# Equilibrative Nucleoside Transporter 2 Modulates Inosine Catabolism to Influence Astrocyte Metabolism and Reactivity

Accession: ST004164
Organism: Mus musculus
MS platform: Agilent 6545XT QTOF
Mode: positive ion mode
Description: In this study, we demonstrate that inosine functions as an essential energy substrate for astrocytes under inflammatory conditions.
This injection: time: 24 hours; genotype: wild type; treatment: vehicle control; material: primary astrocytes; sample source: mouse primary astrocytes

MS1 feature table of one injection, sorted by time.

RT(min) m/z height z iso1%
1.34 169.086 7.3e2 - -
1.34 285.098 7.3e2 - -
1.34 183.102 6.3e2 - -
1.34 124.025 5.4e2 - -
1.34 251.125 5.0e2 - -
1.34 316.284 4.1e2 - -
1.34 152.107 3.7e2 - -
1.34 146.925 3.6e2 - -
1.35 251.981 4.5e2 - -
1.36 132.065 1.1e3 - -
1.36 584.355 7.7e2 2 49
1.36 628.381 5.7e2 2 56
1.36 146.081 5.3e2 - -
1.36 672.407 4.8e2 - -
1.36 105.954 3.0e2 - -
1.37 606.367 6.5e2 2 62
1.37 650.394 5.8e2 2 54
1.37 562.342 5.4e2 2 72
1.37 269.159 5.0e2 - -
1.37 83.085 4.4e2 - -
1.37 694.419 3.9e2 - -
1.37 241.002 3.6e2 - -
1.37 282.145 2.9e2 - -
1.38 227.165 1.2e3 - -
1.38 208.169 7.5e2 - -
1.38 206.102 6.5e2 - -
1.38 163.148 6.0e2 - -
1.38 540.329 5.4e2 - -
1.38 447.344 4.3e2 - -
1.39 213.103 7.0e2 - -
1.39 209.155 6.6e2 - -
1.39 136.039 5.8e2 - -
1.39 203.139 4.8e2 - -
1.39 181.159 4.3e2 - -
1.39 172.133 3.9e2 - -
1.39 144.065 3.9e2 - -
1.39 180.175 3.8e2 - -
1.40 179.107 3.3e2 - -
1.42 124.076 7.1e2 - -
1.42 255.091 2.8e2 - -
1.43 195.100 5.1e2 - -
1.43 157.085 3.8e2 - -
1.43 288.217 2.8e2 - -
1.44 225.132 7.3e2 - -
1.44 74.060 7.2e2 - -
1.44 276.977 5.4e2 - -
1.44 355.040 3.2e2 - -
1.44 185.118 2.9e2 - -
1.44 271.074 3.8e2 - -
1.44 154.086 2.9e2 - -
1.45 203.089 3.4e2 - -
1.46 327.179 3.6e2 - -
1.46 166.086 3.5e2 - -
1.46 461.134 3.3e2 - -
1.47 212.165 7.2e2 - -
1.47 252.157 5.5e2 - -
1.47 308.139 5.5e2 - -
1.48 97.065 1.2e3 - -
1.49 111.044 7.0e2 - -
1.49 88.076 4.2e2 - -
1.49 70.066 3.4e2 - -
1.49 383.989 4.7e2 - -
1.49 110.059 4.1e2 - -
1.49 286.993 2.9e2 - -
1.50 336.974 6.7e2 - -
1.50 413.265 5.1e2 - -
1.50 404.087 4.3e2 - -
1.50 227.127 3.3e2 - -
1.51 128.070 9.4e2 - -
1.51 241.030 7.6e2 - -
1.51 209.988 2.7e2 - -
1.52 300.968 1.0e3 - -
1.52 116.071 6.6e2 - -
1.52 247.019 3.7e2 - -
1.52 265.031 3.5e2 - -
1.52 371.264 3.4e2 - -
1.52 151.114 3.0e2 - -
1.53 263.013 5.6e2 - -
1.53 306.977 4.3e2 - -
1.53 165.999 3.8e2 - -
1.54 85.028 4.5e2 - -
1.54 467.245 4.0e2 - -
1.54 215.978 5.5e2 - -
1.55 152.107 2.8e2 - -
1.56 213.032 1.4e3 - -
1.56 120.055 4.2e2 - -
1.56 208.100 4.0e2 - -
1.56 449.358 3.9e2 - -
1.56 141.091 3.9e2 - -
1.56 262.981 2.7e2 - -
1.57 83.085 3.3e2 - -
1.57 185.118 2.9e2 - -
1.58 421.328 6.5e2 - -
1.58 113.115 3.2e2 - -
1.59 222.113 5.4e2 - -
1.59 213.104 3.8e2 - -
1.59 151.116 3.0e2 - -
1.59 149.082 5.1e2 - -
1.59 199.191 4.4e2 - -
1.59 85.910 4.0e2 - -
1.59 444.403 3.1e2 - -
1.60 198.149 7.5e2 - -
1.60 153.091 5.5e2 - -
1.60 400.349 2.6e2 - -
1.61 181.124 3.5e2 - -
1.62 90.092 3.0e2 - -
1.62 250.891 2.7e2 - -
1.64 168.065 1.0e3 - -
1.64 160.901 6.9e2 - -
1.64 130.086 6.1e2 - -
1.64 166.086 3.2e2 - -
1.64 120.080 2.6e2 - -
1.65 84.045 1.1e3 - -
1.65 143.117 7.8e2 - -
1.65 144.085 7.4e2 - -
1.65 200.037 6.2e2 - -
1.65 99.055 2.7e2 - -
1.66 151.112 3.3e2 - -
1.67 80.050 9.1e2 - -
1.67 83.085 3.2e2 - -
1.67 244.932 2.5e2 - -
1.68 262.981 3.7e2 - -
1.69 77.038 1.1e3 - -
1.69 560.415 3.3e2 - -
1.69 170.119 3.1e2 - -
1.69 235.020 5.2e2 - -
1.69 154.086 2.3e2 - -
1.70 227.127 2.8e2 - -
1.71 260.186 1.2e3 - -
1.71 178.134 1.1e3 - -
1.71 134.060 3.4e2 - -
1.72 124.076 8.2e2 - -
1.72 100.083 3.6e2 - -
1.73 82.998 4.4e2 - -
1.73 250.891 3.7e2 - -
1.73 265.003 3.6e2 - -
1.73 141.091 4.0e2 - -
1.74 157.086 2.7e2 - -
1.75 197.103 6.0e2 - -
1.75 132.102 3.9e2 - -
1.75 151.115 3.3e2 - -
1.75 239.127 2.4e2 - -
1.75 267.097 2.4e2 - -
1.76 112.095 5.7e2 - -
1.77 153.074 9.4e2 - -
1.77 234.917 3.6e2 - -
1.78 239.212 1.3e3 - -
1.78 196.082 7.8e2 - -
1.78 248.063 5.8e2 - -
1.78 101.108 2.6e2 - -
1.79 223.977 9.2e2 - -
1.79 83.050 3.8e2 - -
1.79 506.064 3.6e2 - -
1.80 225.196 1.1e3 - -
1.80 241.003 5.3e2 - -
1.80 416.969 3.5e2 - -
1.80 198.112 3.2e2 - -
1.81 103.955 1.2e3 - -
1.81 108.080 4.9e2 - -
1.81 102.091 4.6e2 - -
1.82 93.044 1.1e3 - -
1.82 130.142 7.8e2 - -
1.82 73.085 4.1e2 - -
1.83 105.954 5.4e2 - -
1.83 95.024 3.2e2 - -
1.83 181.125 2.8e2 - -
1.83 339.140 5.5e2 - -
1.83 70.066 4.1e2 - -
1.83 185.128 3.8e2 - -
1.83 199.192 3.5e2 - -
1.84 198.196 7.2e2 - -
1.84 370.106 6.3e2 - -
1.84 55.054 6.0e2 - -
1.84 157.169 5.4e2 - -
1.84 165.091 2.9e2 - -
1.85 110.096 6.3e2 - -
1.85 118.122 5.0e2 - -
1.85 100.076 4.6e2 - -
1.85 251.982 4.1e2 - -
1.85 157.134 3.9e2 - -
1.85 90.110 3.7e2 - -
1.86 376.183 1.1e3 - -
1.86 255.206 8.4e2 - -
1.86 196.143 4.3e2 - -
1.87 139.051 1.3e3 - -
1.87 272.185 8.7e2 - -
1.87 100.113 7.9e2 - -
1.87 83.085 6.1e2 - -
1.87 247.074 3.6e2 - -
1.87 170.119 3.2e2 - -
1.87 193.122 3.1e2 - -
1.87 447.344 2.6e2 - -
1.87 172.133 2.6e2 - -
1.88 169.086 5.6e2 - -
1.88 253.061 5.4e2 - -
1.88 290.122 4.0e2 - -
1.88 240.101 4.0e2 - -
1.88 88.076 3.5e2 - -
1.88 80.948 1.1e3 - -
1.88 112.076 9.3e2 - -
1.88 189.073 6.3e2 - -
1.88 330.057 6.3e2 - -
1.88 226.106 2.7e2 - -
1.89 110.035 1.4e3 - -
1.89 231.080 1.3e3 - -
1.89 182.031 1.2e3 - -
1.89 239.015 1.0e3 - -
1.89 129.102 8.4e2 - -
1.89 96.922 7.4e2 - -
1.89 213.068 7.2e2 - -
1.89 299.015 5.3e2 - -
1.89 250.987 5.0e2 - -
1.89 246.008 4.2e2 - -
1.89 116.053 4.2e2 - -
1.89 166.086 4.1e2 - -
1.89 85.028 4.0e2 - -
1.89 226.181 3.3e2 - -
1.90 118.065 1.2e3 - -
1.90 399.347 1.1e3 - -
1.90 91.054 9.5e2 - -
1.90 183.996 8.2e2 - -
1.90 112.895 8.1e2 - -
1.90 425.362 7.9e2 - -
1.90 244.011 7.7e2 - -
1.90 391.284 7.4e2 - -
1.90 181.999 7.4e2 - -
1.90 123.117 6.8e2 - -
1.90 225.035 6.4e2 - -
1.90 337.142 4.6e2 - -
1.90 343.005 4.3e2 - -
1.90 182.081 4.3e2 - -
1.90 111.044 4.1e2 - -
1.91 444.055 1.2e3 - -
1.91 715.061 9.5e2 - -
1.91 183.022 7.1e2 - -
1.91 501.053 6.9e2 - -
1.92 713.064 1.1e3 - -
1.92 711.067 1.0e3 - -
1.92 499.056 8.4e2 - -
1.92 448.050 7.3e2 - -
1.92 717.058 6.2e2 - -
1.92 709.070 4.3e2 - -
1.92 442.058 4.1e2 - -
1.93 393.050 8.8e2 - -
1.93 497.059 6.2e2 - -
1.93 389.055 4.7e2 - -
1.93 554.056 3.8e2 - -
1.93 395.047 4.3e2 - -
1.93 552.058 4.2e2 - -
1.93 339.048 3.2e2 - -
1.96 391.053 7.8e2 - -
1.98 90.061 1.0e3 - -
1.98 1192.088 5.4e2 - -
1.98 553.057 4.0e2 - -
1.98 1198.079 3.6e2 - -
2.02 1194.085 5.9e2 - -
2.03 1190.091 3.3e2 - -
2.06 1196.084 4.9e2 - -
2.06 73.034 4.5e2 - -
2.08 143.063 1.0e3 - -
2.08 342.044 7.1e2 - -
2.08 126.037 6.9e2 - -
2.08 249.070 4.1e2 - -
2.08 124.041 1.1e3 - -
2.08 107.087 1.1e3 - -
2.08 289.040 6.7e2 - -
2.08 194.070 5.7e2 - -
2.09 181.038 1.3e3 - -
2.09 83.911 1.2e3 - -
2.09 71.037 1.0e3 - -
2.09 154.041 3.0e2 - -
2.10 230.046 1.4e3 - -
2.10 336.052 1.1e3 - -
2.10 196.067 6.6e2 - -
2.11 234.041 8.3e2 - -
2.11 185.993 5.6e2 - -
2.11 291.999 5.6e2 - -
2.11 93.019 5.5e2 - -
2.12 290.002 9.9e2 - -
2.12 343.005 8.7e2 - -
2.12 110.045 8.1e2 - -
2.12 345.001 7.1e2 - -
2.12 235.002 5.7e2 - -
2.12 197.973 5.0e2 - -
2.12 358.978 4.3e2 - -
2.12 199.970 4.1e2 - -
2.12 346.999 4.1e2 - -
2.12 82.914 3.6e2 - -
2.12 81.913 3.3e2 - -
2.13 112.051 1.4e3 - -
2.13 233.004 1.2e3 - -
2.13 399.347 1.1e3 - -
2.13 78.985 8.3e2 - -
2.13 288.005 6.6e2 - -
2.13 236.999 5.4e2 - -
2.13 341.007 5.2e2 - -
2.13 185.165 3.0e2 - -
2.13 95.086 1.1e3 - -
2.13 314.091 6.3e2 - -
2.13 347.960 4.8e2 - -
2.13 204.926 4.5e2 - -
2.13 102.091 4.2e2 - -
2.13 115.001 3.0e2 - -
2.14 188.951 7.3e2 - -
2.14 186.954 6.4e2 - -
2.14 123.117 4.8e2 - -
2.14 170.118 4.3e2 - -
2.14 349.957 3.8e2 - -
2.14 202.105 2.8e2 - -
2.14 244.154 2.5e2 - -
2.14 57.043 2.4e2 - -
2.15 80.948 1.0e3 - -
2.15 427.377 8.7e2 - -
2.15 82.945 4.8e2 - -
2.15 98.920 3.7e2 - -
2.15 165.054 3.5e2 - -
2.16 313.096 4.1e2 - -
2.16 202.928 4.0e2 - -
2.16 151.087 3.1e2 - -
2.17 90.037 5.1e2 - -
2.17 199.090 3.7e2 - -
2.17 237.194 3.7e2 - -
2.18 96.922 8.7e2 - -
2.18 170.044 6.9e2 - -
2.18 199.983 5.1e2 - -
2.18 112.022 3.7e2 - -
2.18 150.111 2.9e2 - -
2.18 168.102 2.6e2 - -
2.18 315.111 1.2e3 - -
2.18 183.077 7.4e2 - -
2.18 156.048 5.0e2 - -
2.18 144.011 4.6e2 - -
2.19 73.011 1.1e3 - -
2.19 56.050 1.1e3 - -
2.19 70.065 1.1e3 - -
2.19 239.046 5.9e2 - -
2.19 239.186 5.8e2 - -
2.19 80.050 5.7e2 - -
2.19 288.289 4.9e2 - -
2.19 243.040 4.6e2 - -
2.19 139.032 2.7e2 - -
2.19 211.133 2.5e2 - -
2.20 216.116 1.3e3 - -
2.20 81.070 1.2e3 - -
2.20 107.049 1.1e3 - -
2.20 131.049 8.2e2 - -
2.20 102.055 7.8e2 - -
2.20 85.028 6.7e2 - -
2.20 171.059 6.3e2 - -
2.20 157.043 5.5e2 - -
2.20 89.042 4.9e2 - -
2.20 74.060 4.1e2 - -
2.20 106.066 3.3e2 - -
2.20 130.086 3.1e2 - -
2.21 121.101 7.6e2 - -
2.21 242.131 6.0e2 - -
2.21 121.064 5.1e2 - -
2.21 222.113 4.5e2 - -
2.21 239.222 3.6e2 - -
2.21 82.914 3.2e2 - -
2.22 86.990 1.1e3 - -
2.22 79.054 1.0e3 - -
2.22 210.050 4.2e2 - -
2.22 149.059 3.4e2 - -
2.23 77.038 1.3e3 - -
2.23 400.350 3.2e2 - -
2.23 135.030 1.1e3 - -
2.23 125.071 8.1e2 - -
2.23 110.035 6.6e2 - -
2.23 421.328 6.0e2 - -
2.23 130.065 4.4e2 - -
2.23 165.091 3.2e2 - -
2.23 318.939 3.2e2 - -
2.23 114.091 3.1e2 - -
2.23 249.061 2.8e2 - -
2.24 132.080 1.1e3 - -
2.24 247.074 9.8e2 - -
2.24 190.015 2.8e2 - -
2.25 93.070 9.1e2 - -
2.25 112.895 6.7e2 - -
2.25 118.066 4.7e2 - -
2.25 144.081 4.5e2 - -
2.25 303.010 3.9e2 - -
2.25 449.358 3.7e2 - -
2.25 135.081 3.0e2 - -
2.26 147.988 1.3e3 - -
2.26 205.097 6.9e2 - -
2.26 257.068 3.7e2 - -
2.27 223.977 1.2e3 - -
2.27 146.060 9.1e2 - -
2.27 156.139 5.0e2 - -
2.27 180.102 4.8e2 - -
2.27 89.059 4.5e2 - -
2.27 74.096 4.4e2 - -
2.27 156.076 4.4e2 - -
2.27 228.195 2.4e2 - -
2.28 95.060 1.0e3 - -
2.28 168.065 9.7e2 - -
2.28 153.059 7.6e2 - -
2.28 253.075 6.1e2 - -
